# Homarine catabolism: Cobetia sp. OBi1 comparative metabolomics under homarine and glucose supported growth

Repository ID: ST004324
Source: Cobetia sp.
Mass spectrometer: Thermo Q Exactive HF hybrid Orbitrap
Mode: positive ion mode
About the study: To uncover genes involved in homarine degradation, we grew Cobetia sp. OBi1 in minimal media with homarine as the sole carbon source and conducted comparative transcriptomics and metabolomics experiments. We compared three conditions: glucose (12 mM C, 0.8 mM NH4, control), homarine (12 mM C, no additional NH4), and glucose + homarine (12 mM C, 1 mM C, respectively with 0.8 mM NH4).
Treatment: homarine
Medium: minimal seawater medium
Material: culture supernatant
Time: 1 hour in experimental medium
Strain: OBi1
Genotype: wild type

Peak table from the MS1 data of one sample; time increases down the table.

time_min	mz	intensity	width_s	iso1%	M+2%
17.57	96.045	1.4e5	38	-	-
17.57	223.021	4.1e4	26	-	-
17.57	139.051	4.1e4	12	-	-
17.57	227.347	2.3e4	84	-	-
17.59	120.973	1.1e5	6	-	-
17.59	135.102	2.1e4	9	-	-
17.59	73.533	2.0e4	9	-	-
17.62	150.092	2.2e4	23	-	-
17.62	222.058	2.2e4	9	-	-
17.64	375.117	2.3e4	86	-	-
17.64	300.977	2.1e4	22	-	-
17.64	138.028	2.1e4	103	-	-
17.64	175.054	2.0e4	43	-	-
17.65	112.062	1.7e5	15	-	-
17.65	96.056	6.9e4	21	-	-
17.65	114.559	3.9e4	60	-	-
17.65	120.056	3.6e4	19	-	-
17.65	85.052	3.1e4	11	-	-
17.65	84.082	2.1e4	34	-	-
17.65	61.068	2.1e4	38	-	-
17.65	126.078	2.1e4	32	-	-
17.67	124.087	2.0e5	53	-	-
17.67	107.061	2.7e4	13	-	-
17.67	106.066	2.3e4	20	-	-
17.67	137.057	2.0e4	13	-	-
17.67	97.051	2.0e4	11	-	-
17.67	179.054	1.9e4	22	-	-
17.68	95.050	1.0e5	17	-	-
17.68	86.097	2.8e4	20	-	-
17.68	302.925	2.3e4	26	-	-
17.68	92.071	2.1e4	31	-	-
17.68	85.040	1.9e4	9	-	-
17.68	136.087	1.9e4	155	-	-
17.73	319.115	2.5e4	47	-	-
17.73	188.128	2.1e4	33	-	-
17.73	70.041	1.9e4	30	-	-
17.74	119.040	7.3e4	103	-	-
17.74	280.984	1.9e4	30	-	-
17.74	324.077	1.9e4	65	-	-
17.76	66.035	2.1e4	9	-	-
